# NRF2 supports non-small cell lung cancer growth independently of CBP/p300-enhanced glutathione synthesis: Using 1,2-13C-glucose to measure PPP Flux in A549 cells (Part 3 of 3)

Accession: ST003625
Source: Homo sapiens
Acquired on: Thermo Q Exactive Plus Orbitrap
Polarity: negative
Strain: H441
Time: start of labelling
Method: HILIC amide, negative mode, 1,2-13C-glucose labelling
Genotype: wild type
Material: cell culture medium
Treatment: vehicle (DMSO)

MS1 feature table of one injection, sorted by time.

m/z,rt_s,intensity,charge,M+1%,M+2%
141.070,242,1.6e5,-,-,-
148.906,242,1.0e5,-,-,-
116.933,242,4.9e5,-,-,-
62.003,242,2.0e5,-,-,-
252.948,242,1.2e5,-,-,-
396.983,243,1.1e5,-,-,-
94.979,243,1.1e6,-,-,-
118.050,243,3.0e5,-,-,-
115.003,243,2.6e5,-,-,-
147.029,243,2.2e5,-,-,-
163.024,243,1.1e5,-,-,-
365.724,243,9.9e4,-,-,-
216.992,243,9.6e4,-,-,-
134.046,243,1.0e6,-,-,-
151.062,243,7.2e5,-,-,-
193.035,243,2.6e5,-,-,-
125.899,243,2.4e5,-,-,-
249.100,243,1.6e5,-,-,-
146.045,244,1.1e6,1,7,-
133.013,244,9.9e4,-,-,-
165.040,244,9.5e4,-,-,-
142.974,244,7.9e5,-,-,-
162.939,244,4.3e5,-,-,-
314.980,244,3.7e5,-,-,-
74.023,244,1.6e5,-,-,-
60.001,244,1.4e5,-,-,-
140.963,244,1.3e5,-,-,-
347.003,244,1.1e5,-,-,-
102.055,244,1.1e5,-,-,-
412.957,244,9.8e4,-,-,-
134.046,244,1.1e6,-,-,-
60.019,244,2.6e5,-,-,-
143.990,244,1.5e5,-,-,-
141.022,244,1.4e5,-,-,-
238.994,244,1.3e5,-,-,-
343.570,244,9.7e4,-,-,-
118.050,245,5.4e5,-,-,-
293.176,245,1.1e5,-,-,-
342.567,245,7.3e5,2,42,-
125.899,245,2.0e5,-,-,-
371.570,245,3.8e5,2,42,-
61.989,245,1.0e5,-,-,-
277.713,246,1.4e5,3,56,-
228.042,246,1.3e5,-,-,-
417.073,246,3.4e5,-,-,-
370.403,246,1.9e5,-,-,-
141.011,246,1.1e5,-,-,-
99.925,246,3.0e5,-,-,-
60.019,246,2.6e5,-,-,-
197.993,246,1.9e5,-,-,-
61.989,246,1.3e5,-,-,-
154.946,247,1.1e6,-,-,-
61.971,247,2.0e5,-,-,-
410.093,247,1.8e5,-,-,-
423.589,247,4.7e5,2,57,-
140.962,247,1.5e5,-,-,-
556.108,247,9.8e4,-,-,-
116.886,247,2.6e5,-,-,-
248.846,247,1.5e5,-,-,-
145.061,247,4.9e5,-,-,-
410.410,247,1.3e5,-,-,-
401.413,247,1.1e5,-,-,-
409.591,248,5.1e5,-,-,-
141.011,248,1.2e5,-,-,-
288.909,248,1.0e5,-,-,-
118.926,248,1.1e6,-,-,-
370.737,248,1.2e5,-,-,-
134.046,248,1.2e6,-,-,-
233.924,248,1.7e5,-,-,-
141.070,248,1.5e5,-,-,-
178.842,248,1.0e5,-,-,-
132.922,249,1.2e6,-,-,-
99.925,249,4.0e5,-,-,-
125.899,249,2.2e5,-,-,-
248.987,249,1.9e5,-,-,-
233.978,249,1.8e5,-,-,-
173.957,249,9.2e5,-,-,-
116.968,249,2.9e5,-,-,-
249.100,249,1.7e5,-,-,-
402.578,249,1.4e5,-,-,-
218.963,249,1.2e5,-,-,-
122.023,249,9.9e4,-,-,-
194.993,249,9.8e4,-,-,-
118.926,249,1.0e6,-,-,-
237.030,249,8.9e5,3,51,-
210.931,249,4.4e5,-,-,-
169.877,249,4.1e5,-,-,-
116.923,249,2.7e5,-,-,-
367.542,249,2.0e5,-,-,-
155.946,249,1.4e5,-,-,-
456.996,249,1.0e5,-,-,-
386.078,249,9.8e4,-,-,-
137.939,249,4.9e5,-,-,-
290.894,249,2.0e5,-,-,-
368.871,249,1.6e5,1,39,79
312.059,249,1.2e5,-,-,-
232.979,250,1.4e6,-,-,-
208.934,250,8.8e5,-,-,-
334.054,250,2.9e5,2,32,-
392.908,250,1.3e5,-,-,-
366.962,250,9.6e4,-,-,-
135.944,250,1.2e6,-,-,-
232.924,250,9.1e5,-,-,-
367.040,250,4.6e5,-,-,-
310.902,250,2.8e5,-,-,-
116.887,250,2.6e5,-,-,-
161.913,250,1.6e5,-,-,-
365.390,250,1.3e5,-,-,-
109.040,250,1.1e5,-,-,-
116.933,251,5.1e5,-,-,-
222.366,251,2.6e5,3,34,-
130.991,251,1.6e5,-,-,-
154.995,251,1.1e5,-,-,-
155.063,251,9.6e4,-,-,-
313.931,251,7.2e5,-,-,-
344.041,251,9.8e4,-,-,-
196.910,251,2.5e5,-,-,-
257.015,251,2.4e5,-,-,-
270.889,251,2.1e5,-,-,-
284.920,251,1.5e5,-,-,-
273.891,251,1.3e5,-,-,-
197.902,251,1.1e5,-,-,-
137.026,251,9.6e4,-,-,-
179.055,252,1.5e6,1,6,-
136.891,252,2.0e5,-,-,-
315.929,252,1.9e5,-,-,-
217.029,252,1.7e5,-,-,-
391.909,252,1.4e5,-,-,-
204.904,252,1.2e5,-,-,-
215.032,252,3.8e5,-,-,-
351.057,252,1.7e5,2,52,-
225.061,252,1.0e5,-,-,-
176.843,252,1.0e5,-,-,-
278.981,252,4.6e5,-,-,-
116.923,252,2.9e5,-,-,-
217.011,252,2.4e5,-,-,-
143.915,252,2.0e5,-,-,-
242.052,252,1.6e5,-,-,-
239.871,252,7.7e5,-,-,-
131.045,252,5.9e5,-,-,-
104.034,252,4.2e5,-,-,-
337.797,252,1.4e5,-,-,-
241.870,252,1.3e5,-,-,-
142.943,252,1.3e5,-,-,-
237.871,253,1.5e6,-,-,-
234.872,253,1.4e6,-,-,-
284.057,253,1.2e6,1,21,-
162.893,253,1.1e6,-,-,-
242.873,253,8.2e5,-,-,-
159.893,253,7.5e5,-,-,-
160.892,253,6.7e5,-,-,-
156.894,253,6.5e5,-,-,-
371.065,253,4.6e5,-,-,-
164.895,253,4.2e5,-,-,-
274.881,253,3.2e5,-,-,-
116.886,253,2.6e5,-,-,-
125.899,253,2.4e5,-,-,-
286.912,253,2.1e5,-,-,-
355.978,253,1.5e5,-,-,-
117.055,253,1.3e5,-,-,-
82.012,253,1.1e5,-,-,-
213.983,253,1.1e5,-,-,-
428.838,253,1.0e5,-,-,-
192.911,253,8.8e5,-,-,-
134.894,253,5.8e5,-,-,-
158.892,253,4.8e5,-,-,-
161.893,253,4.6e5,-,-,-
141.524,253,4.1e5,-,-,-
210.900,253,2.4e5,-,-,-
174.933,253,2.3e5,-,-,-
340.796,253,1.8e5,-,-,-
363.555,253,1.5e5,-,-,-
315.849,253,1.5e5,-,-,-
312.850,253,1.3e5,-,-,-
203.056,253,1.2e5,-,-,-
334.798,253,9.8e4,-,-,-
96.959,253,1.1e6,-,-,-
163.519,253,9.4e5,-,-,-
236.870,253,8.4e5,-,-,-
132.029,253,2.7e5,-,-,-
318.848,253,2.3e5,-,-,-
316.848,253,1.6e5,-,-,-
248.846,253,1.4e5,-,-,-
139.937,253,1.1e5,-,-,-
314.848,253,1.0e5,-,-,-
370.730,253,6.0e5,-,-,-
350.861,253,6.0e5,1,25,16
213.482,253,2.4e5,-,-,-
331.055,253,1.3e5,-,-,-
119.529,253,1.2e5,-,-,-
247.990,253,1.2e5,-,-,-
338.795,253,1.2e5,-,-,-
112.936,253,1.1e5,-,-,-
226.876,253,1.0e5,-,-,-
273.883,254,7.6e5,-,-,-
240.067,254,4.2e5,-,-,-
347.736,254,1.4e5,-,-,-
250.942,254,9.7e4,-,-,-
224.877,254,2.4e5,-,-,-
556.600,254,2.2e5,2,63,-
